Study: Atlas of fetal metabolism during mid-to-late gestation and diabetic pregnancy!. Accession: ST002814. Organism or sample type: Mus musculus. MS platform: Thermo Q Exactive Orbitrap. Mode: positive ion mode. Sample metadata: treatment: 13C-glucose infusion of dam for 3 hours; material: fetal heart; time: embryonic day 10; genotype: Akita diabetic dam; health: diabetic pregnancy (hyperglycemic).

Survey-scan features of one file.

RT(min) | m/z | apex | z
11.08 | 382.8640 | 1.2e4 | -
11.08 | 473.9934 | 1.0e4 | -
11.08 | 483.9894 | 7.2e3 | -
11.08 | 199.9894 | 7.1e3 | -
11.08 | 399.1427 | 6.5e3 | -
11.08 | 139.0750 | 6.4e3 | -
11.13 | 155.0786 | 2.8e5 | 1
11.13 | 344.1836 | 1.5e5 | 1
11.13 | 306.0919 | 5.5e4 | -
11.13 | 250.0500 | 4.7e4 | -
11.13 | 275.0368 | 4.6e4 | -
11.13 | 163.1072 | 4.4e4 | -
11.13 | 253.0549 | 4.3e4 | -
11.13 | 177.0605 | 4.0e4 | -
11.13 | 212.1167 | 2.6e4 | -
11.13 | 177.0865 | 2.6e4 | -
11.13 | 70.0657 | 2.6e4 | -
11.13 | 265.1859 | 2.2e4 | -
11.13 | 328.0736 | 2.1e4 | -
11.13 | 171.0526 | 2.0e4 | -
11.13 | 351.0314 | 1.9e4 | -
11.13 | 243.1367 | 1.4e4 | -
11.13 | 394.9952 | 1.4e4 | -
11.13 | 470.9907 | 1.1e4 | -
11.13 | 310.0464 | 1.0e4 | -
11.13 | 161.1028 | 8.8e3 | -
11.13 | 311.1985 | 8.2e3 | -
11.13 | 128.1068 | 8.0e3 | -
11.13 | 415.2095 | 8.0e3 | -
11.13 | 127.1227 | 7.1e3 | -
11.13 | 388.9778 | 6.9e3 | -
11.13 | 492.9716 | 6.6e3 | -
11.13 | 340.8829 | 6.4e3 | -
11.19 | 306.0742 | 1.1e5 | 1
11.19 | 134.0940 | 4.9e4 | -
11.19 | 373.0132 | 4.8e4 | -
11.19 | 328.0561 | 3.3e4 | -
11.19 | 133.0870 | 2.5e4 | -
11.19 | 133.1044 | 1.2e4 | -
11.19 | 185.0892 | 1.1e4 | -
11.19 | 410.9980 | 1.1e4 | -
11.19 | 297.0185 | 1.1e4 | -
11.19 | 464.1425 | 1.1e4 | -
11.19 | 253.0961 | 8.6e3 | -
11.19 | 445.1630 | 7.0e3 | -
11.19 | 217.0528 | 6.6e3 | -
11.19 | 128.0817 | 6.2e3 | -
11.19 | 81.0174 | 6.1e3 | -
11.19 | 371.2271 | 6.0e3 | -
11.19 | 104.0426 | 5.8e3 | -
11.25 | 133.0800 | 5.7e4 | -
11.25 | 133.0914 | 3.7e4 | -
11.25 | 133.1027 | 3.5e4 | -
11.25 | 133.1373 | 3.5e4 | -
11.25 | 212.0746 | 2.8e4 | -
11.25 | 212.1248 | 2.4e4 | -
11.25 | 133.1163 | 1.7e4 | -
11.25 | 239.9314 | 1.5e4 | -
11.25 | 116.0569 | 1.3e4 | -
11.25 | 385.1446 | 1.3e4 | -
11.25 | 299.9483 | 7.9e3 | -
11.25 | 205.0037 | 7.9e3 | -
11.25 | 284.8876 | 7.5e3 | -
11.25 | 177.9570 | 7.2e3 | -
11.25 | 197.1530 | 6.9e3 | -
11.25 | 274.2728 | 6.5e3 | -
11.25 | 100.0395 | 5.8e3 | -
11.31 | 164.9296 | 6.0e4 | -
11.31 | 354.0344 | 3.0e4 | -
11.31 | 424.1005 | 1.4e4 | -
11.31 | 216.0658 | 8.8e3 | -
11.31 | 319.8971 | 8.8e3 | -
11.31 | 163.0748 | 6.7e3 | -
11.31 | 169.0967 | 6.2e3 | -
11.36 | 185.1279 | 5.9e4 | 2
11.36 | 203.0060 | 3.7e4 | -
11.36 | 220.9243 | 1.9e4 | -
11.36 | 180.9035 | 1.3e4 | -
11.36 | 201.9723 | 1.3e4 | -
11.36 | 275.9334 | 9.8e3 | -
11.36 | 244.0326 | 9.3e3 | -
11.36 | 171.1200 | 6.4e3 | -
11.42 | 369.2482 | 2.3e5 | 1
11.42 | 212.1743 | 2.6e4 | -
11.42 | 303.9197 | 6.2e3 | -
11.42 | 216.1589 | 6.0e3 | -
11.48 | 212.0717 | 1.5e4 | -
11.48 | 229.1986 | 6.2e3 | -
11.48 | 212.0327 | 5.8e3 | -
11.53 | 357.2481 | 2.1e5 | 1
11.53 | 179.1280 | 3.8e4 | 2
11.53 | 190.1312 | 9.0e3 | -
11.53 | 246.2420 | 8.1e3 | -
11.53 | 250.1792 | 6.5e3 | -
11.53 | 164.1352 | 6.2e3 | -
11.53 | 309.0930 | 5.7e3 | -
11.59 | 221.0165 | 7.8e3 | -
11.59 | 230.1742 | 6.1e3 | -
11.59 | 245.1487 | 6.0e3 | -
11.65 | 598.0659 | 1.1e5 | 1
11.65 | 372.2147 | 6.1e4 | -
11.65 | 212.1266 | 5.6e4 | -
11.65 | 604.0860 | 5.2e4 | 1
11.65 | 183.1098 | 4.8e4 | -
11.65 | 603.0215 | 3.9e4 | 1
11.65 | 600.0724 | 3.6e4 | -
11.65 | 601.0757 | 3.6e4 | 1
11.65 | 405.0078 | 3.3e4 | -
11.65 | 281.0861 | 2.9e4 | -
11.65 | 162.1120 | 2.2e4 | -
11.65 | 609.0420 | 1.9e4 | -
11.65 | 422.0343 | 1.7e4 | -
11.65 | 205.0921 | 1.4e4 | -
11.65 | 603.0823 | 1.4e4 | -
11.65 | 606.0313 | 1.3e4 | -
11.65 | 223.9536 | 1.2e4 | -
11.65 | 625.0031 | 1.2e4 | -
11.65 | 303.0679 | 9.2e3 | -
11.65 | 205.1178 | 8.0e3 | -
11.65 | 198.0005 | 5.8e3 | -
11.70 | 196.1174 | 1.0e5 | 1
11.70 | 212.0112 | 3.2e4 | -
11.70 | 254.1602 | 2.3e4 | -
11.70 | 162.1250 | 1.1e4 | -
11.70 | 188.1386 | 1.1e4 | -
11.70 | 243.1571 | 9.8e3 | -
11.70 | 405.1977 | 8.2e3 | -
11.70 | 157.0280 | 7.6e3 | -
11.70 | 163.0323 | 6.5e3 | -
11.70 | 401.0442 | 6.4e3 | -
11.70 | 232.1900 | 6.2e3 | -
11.70 | 198.1484 | 5.9e3 | -
11.76 | 217.9493 | 3.2e4 | -
11.76 | 291.0675 | 8.7e3 | -
11.76 | 206.1387 | 6.0e3 | -
11.76 | 104.0591 | 6.0e3 | -
11.76 | 103.0868 | 5.8e3 | -
11.76 | 171.0877 | 5.8e3 | -
11.81 | 212.0188 | 3.6e4 | -
11.81 | 233.9999 | 2.5e4 | -
11.81 | 122.0062 | 9.2e3 | -
11.81 | 229.0447 | 6.4e3 | -
11.81 | 202.9209 | 5.8e3 | -
11.87 | 261.1200 | 2.6e4 | -
11.87 | 128.9533 | 2.3e4 | -
11.87 | 160.1076 | 2.1e4 | -
11.87 | 242.9985 | 1.5e4 | -
11.87 | 256.0581 | 1.3e4 | -
11.87 | 297.9605 | 1.1e4 | -
11.87 | 166.0640 | 1.1e4 | -
11.87 | 219.9828 | 1.0e4 | -
11.87 | 487.2111 | 9.4e3 | -
11.87 | 197.0162 | 9.2e3 | -
11.87 | 242.9493 | 9.1e3 | -
11.87 | 168.9455 | 8.6e3 | -
11.87 | 203.9553 | 7.9e3 | -
11.87 | 418.0153 | 7.5e3 | -
11.87 | 186.9114 | 7.5e3 | -
11.87 | 326.8866 | 7.4e3 | -
11.87 | 86.0967 | 6.4e3 | -
11.87 | 382.8816 | 6.1e3 | -
11.93 | 325.1591 | 3.4e4 | 1
11.93 | 238.0911 | 8.1e3 | -
11.93 | 404.8635 | 8.1e3 | -
11.93 | 324.8978 | 8.0e3 | -
11.93 | 347.1408 | 7.6e3 | -
11.93 | 162.9065 | 6.4e3 | -
11.93 | 190.1434 | 6.0e3 | -
11.93 | 275.0899 | 5.8e3 | -
11.93 | 120.9721 | 5.6e3 | -
11.99 | 302.9157 | 1.1e4 | -
11.99 | 246.9212 | 1.0e4 | -
11.99 | 202.9572 | 9.9e3 | -
11.99 | 280.9341 | 9.4e3 | -
11.99 | 320.9262 | 9.1e3 | -
11.99 | 162.9286 | 7.8e3 | -
12.11 | 130.0860 | 2.0e5 | -
12.11 | 212.0140 | 3.0e4 | -
12.17 | 79.0216 | 1.1e5 | -
12.17 | 315.1572 | 1.1e5 | 1
12.17 | 84.0806 | 4.5e4 | -
12.17 | 427.0392 | 1.3e4 | -
12.17 | 230.1966 | 8.8e3 | -
12.17 | 277.1981 | 8.8e3 | -
12.22 | 289.0524 | 5.3e4 | -
12.22 | 147.0857 | 4.4e4 | -
12.22 | 212.0510 | 2.8e4 | -
12.22 | 72.0813 | 2.0e4 | -
12.22 | 267.0584 | 1.9e4 | -
12.22 | 387.0288 | 1.9e4 | -
12.22 | 311.0343 | 1.8e4 | -
12.22 | 324.0617 | 1.7e4 | -
12.22 | 431.0105 | 1.6e4 | -
12.22 | 158.1648 | 1.3e4 | -
12.22 | 449.0210 | 1.3e4 | -
12.22 | 345.0474 | 1.2e4 | -
12.22 | 392.2859 | 1.2e4 | -
12.22 | 146.1286 | 1.0e4 | -
12.22 | 150.0263 | 1.0e4 | -
12.22 | 169.0856 | 9.1e3 | -
12.22 | 188.0913 | 8.3e3 | -
12.22 | 331.0513 | 8.1e3 | -
12.22 | 222.1120 | 5.8e3 | -
12.28 | 147.0926 | 2.8e5 | 1
12.28 | 147.1607 | 2.0e5 | -
12.28 | 267.0706 | 8.1e4 | -
12.28 | 147.0881 | 6.4e4 | -
12.28 | 423.1810 | 2.9e4 | -
12.28 | 251.1342 | 2.9e4 | -
12.28 | 511.1530 | 2.8e4 | -
12.28 | 89.1076 | 2.6e4 | -
12.28 | 413.1627 | 2.4e4 | -
12.28 | 212.1380 | 2.2e4 | -
12.28 | 555.1333 | 2.1e4 | -
12.28 | 429.1404 | 1.9e4 | -
12.28 | 235.1682 | 1.5e4 | -
12.28 | 402.1627 | 1.3e4 | -
12.28 | 325.1421 | 1.3e4 | -
12.28 | 347.0729 | 1.2e4 | -
12.28 | 289.0402 | 9.5e3 | -
12.28 | 283.0355 | 9.4e3 | -
12.28 | 439.1716 | 9.3e3 | -
12.28 | 153.1270 | 8.9e3 | -
12.28 | 365.0345 | 8.7e3 | -
12.28 | 331.0009 | 7.4e3 | -
12.28 | 172.1095 | 6.4e3 | -
12.33 | 191.1020 | 2.5e5 | 1
12.33 | 315.1990 | 2.0e5 | 1
12.33 | 84.0811 | 1.5e5 | -
12.33 | 146.1648 | 1.3e5 | 1
12.33 | 129.1019 | 1.0e5 | -
12.33 | 212.1050 | 9.5e4 | -
12.33 | 173.1088 | 7.8e4 | -
12.33 | 213.0936 | 7.6e4 | -
12.33 | 185.0681 | 7.3e4 | -
12.33 | 331.1637 | 3.7e4 | -
12.33 | 435.1574 | 3.5e4 | -
12.33 | 359.1629 | 3.4e4 | -
12.33 | 226.0854 | 3.3e4 | -
12.33 | 212.1355 | 3.0e4 | -
12.33 | 477.2689 | 2.9e4 | -
12.33 | 204.1338 | 2.7e4 | -
12.33 | 112.0756 | 2.2e4 | -
12.33 | 212.1111 | 1.9e4 | -
12.33 | 595.1252 | 1.6e4 | -
12.33 | 385.2426 | 1.6e4 | -
12.33 | 478.1579 | 1.5e4 | -
12.33 | 74.0236 | 1.4e4 | -
12.33 | 260.1708 | 1.3e4 | -
12.33 | 242.1570 | 1.3e4 | -
12.33 | 211.8475 | 1.2e4 | -
12.33 | 561.2559 | 1.1e4 | -
12.33 | 198.1229 | 1.0e4 | -
12.33 | 154.9898 | 9.8e3 | -
12.33 | 172.1690 | 9.5e3 | -
12.33 | 331.1724 | 8.7e3 | -
12.33 | 122.0599 | 8.7e3 | -
12.33 | 353.2055 | 8.6e3 | -
12.33 | 465.1679 | 8.1e3 | -
12.33 | 154.0859 | 8.0e3 | -
12.33 | 287.0572 | 7.9e3 | -
12.33 | 91.0541 | 5.8e3 | -
12.40 | 147.1061 | 2.6e5 | -
12.40 | 147.1328 | 2.5e5 | 1
12.40 | 191.0761 | 2.1e5 | 1
12.40 | 147.1172 | 2.0e5 | -
12.40 | 147.1584 | 1.4e5 | -
12.40 | 212.0837 | 1.2e5 | -
12.40 | 147.1043 | 9.7e4 | -
12.40 | 212.1290 | 9.0e4 | 1
12.40 | 337.1809 | 7.9e4 | 1
12.40 | 147.1242 | 5.5e4 | -
12.40 | 147.1220 | 5.4e4 | -
12.40 | 315.1865 | 5.3e4 | 1
12.40 | 340.1883 | 5.2e4 | -
12.40 | 267.1118 | 4.9e4 | -
12.40 | 147.0991 | 4.5e4 | -
12.40 | 212.0111 | 4.4e4 | -
12.40 | 317.2170 | 3.6e4 | -
12.40 | 417.1898 | 3.2e4 | -
12.40 | 413.1755 | 3.2e4 | -
12.40 | 475.1678 | 2.7e4 | -
12.40 | 477.1564 | 2.4e4 | -
12.40 | 461.2911 | 2.2e4 | -
12.40 | 210.1079 | 2.2e4 | -
12.40 | 397.1903 | 2.0e4 | -
12.40 | 273.0674 | 1.9e4 | -
12.40 | 335.1855 | 1.5e4 | -
12.40 | 319.2136 | 1.5e4 | -
12.40 | 130.1023 | 1.3e4 | -
12.40 | 101.1074 | 1.3e4 | -
12.40 | 142.1223 | 1.1e4 | -
12.40 | 131.0831 | 1.1e4 | -
12.40 | 575.2448 | 1.1e4 | -
12.40 | 145.0968 | 1.1e4 | -
12.40 | 457.1394 | 1.0e4 | -
12.40 | 443.1861 | 1.0e4 | -
12.40 | 319.0632 | 9.9e3 | -
12.40 | 170.1283 | 9.4e3 | -
12.40 | 489.1712 | 9.4e3 | -
12.40 | 358.2753 | 9.2e3 | -
12.40 | 543.1449 | 8.6e3 | -
12.40 | 129.0656 | 8.4e3 | -
12.40 | 231.1429 | 8.3e3 | -
12.40 | 144.1379 | 8.0e3 | -
12.40 | 111.0805 | 6.5e3 | -
12.45 | 147.0663 | 9.9e4 | 1
12.45 | 147.1006 | 4.2e4 | -
12.45 | 147.1269 | 3.7e4 | -
12.45 | 147.0964 | 3.6e4 | -
12.45 | 147.2557 | 3.4e4 | -
12.45 | 190.0493 | 2.7e4 | -
12.45 | 195.0910 | 2.6e4 | -
12.45 | 207.0913 | 2.5e4 | -
12.45 | 369.0547 | 2.3e4 | -
12.45 | 207.0501 | 2.0e4 | -
12.45 | 382.1990 | 1.8e4 | -
12.45 | 345.2097 | 1.5e4 | -
12.45 | 290.2677 | 1.4e4 | -
12.45 | 212.3407 | 1.3e4 | -
12.45 | 169.0858 | 1.1e4 | -
12.45 | 317.0742 | 1.1e4 | -
12.45 | 501.1642 | 1.1e4 | -
12.45 | 500.1400 | 9.9e3 | -
12.45 | 137.1321 | 8.6e3 | -
12.45 | 225.0894 | 7.8e3 | -
12.45 | 118.1004 | 7.0e3 | -
12.51 | 147.1301 | 1.3e5 | 1
12.51 | 174.1233 | 8.0e4 | -
12.51 | 212.1250 | 5.6e4 | -
12.51 | 266.0777 | 1.8e4 | -
12.51 | 337.1688 | 1.7e4 | -
12.51 | 293.0669 | 1.6e4 | -
12.51 | 128.0704 | 1.6e4 | -
12.51 | 172.1123 | 1.4e4 | -
12.51 | 353.1455 | 1.3e4 | -
12.51 | 295.0922 | 1.2e4 | -
12.51 | 394.1875 | 1.2e4 | -
12.51 | 291.0779 | 1.2e4 | -
12.51 | 271.0851 | 1.1e4 | -
12.51 | 447.3451 | 1.0e4 | -
12.51 | 269.0960 | 1.0e4 | -
12.51 | 426.2389 | 9.6e3 | -
12.51 | 316.2832 | 8.0e3 | -
12.51 | 118.0722 | 6.6e3 | -
12.56 | 246.1803 | 1.4e5 | 1
12.56 | 468.1809 | 2.2e4 | -
12.56 | 173.0804 | 1.7e4 | -
12.56 | 261.1052 | 1.4e4 | -
12.56 | 239.0974 | 1.3e4 | -
12.56 | 118.0685 | 1.3e4 | -
12.56 | 158.0960 | 1.2e4 | -
12.56 | 139.1113 | 1.1e4 | -
12.56 | 229.0733 | 1.0e4 | -
12.56 | 146.1172 | 8.7e3 | -
12.56 | 596.2890 | 7.1e3 | -
12.56 | 435.1445 | 7.1e3 | -
12.62 | 322.0756 | 8.0e4 | -
12.62 | 344.0573 | 2.4e4 | -
12.62 | 141.1130 | 1.9e4 | -
12.62 | 209.0742 | 1.8e4 | -
12.62 | 157.1696 | 1.6e4 | -
12.62 | 200.1830 | 1.2e4 | -
12.62 | 153.0905 | 8.9e3 | -
12.62 | 232.1171 | 6.4e3 | -
12.67 | 231.0685 | 1.8e4 | -
12.67 | 75.0558 | 1.2e4 | -
12.67 | 225.0512 | 8.0e3 | -
12.67 | 187.1322 | 7.1e3 | -
12.73 | 175.1331 | 3.5e4 | -
12.73 | 175.1391 | 2.3e4 | -
12.73 | 217.1789 | 1.6e4 | -
12.73 | 95.0606 | 1.3e4 | -
12.73 | 128.0816 | 1.1e4 | -
12.73 | 150.0757 | 1.0e4 | -
12.73 | 421.3201 | 8.1e3 | -
12.73 | 202.1065 | 7.9e3 | -
12.73 | 180.1013 | 7.5e3 | -
12.73 | 288.2521 | 6.7e3 | -
12.73 | 536.1631 | 6.6e3 | -
12.73 | 338.3404 | 6.3e3 | -
12.79 | 175.1426 | 1.2e5 | 1
12.79 | 70.0649 | 3.4e4 | -
12.79 | 175.0966 | 2.7e4 | -
12.79 | 179.0631 | 2.6e4 | -
12.79 | 343.2048 | 1.1e4 | -
12.79 | 166.1432 | 9.3e3 | -
12.79 | 161.0917 | 6.7e3 | -
12.84 | 175.0560 | 1.3e5 | 1
12.84 | 175.1247 | 1.2e5 | -
12.84 | 175.1063 | 4.0e4 | 1
12.84 | 175.0844 | 2.5e4 | -
12.84 | 130.0973 | 2.4e4 | -
12.84 | 223.0958 | 2.2e4 | -
12.84 | 256.1743 | 1.2e4 | -
12.84 | 218.1380 | 1.2e4 | -
12.84 | 189.1480 | 9.3e3 | -
12.84 | 297.2890 | 9.2e3 | -
12.84 | 186.1118 | 9.1e3 | -
12.84 | 200.1639 | 7.4e3 | -
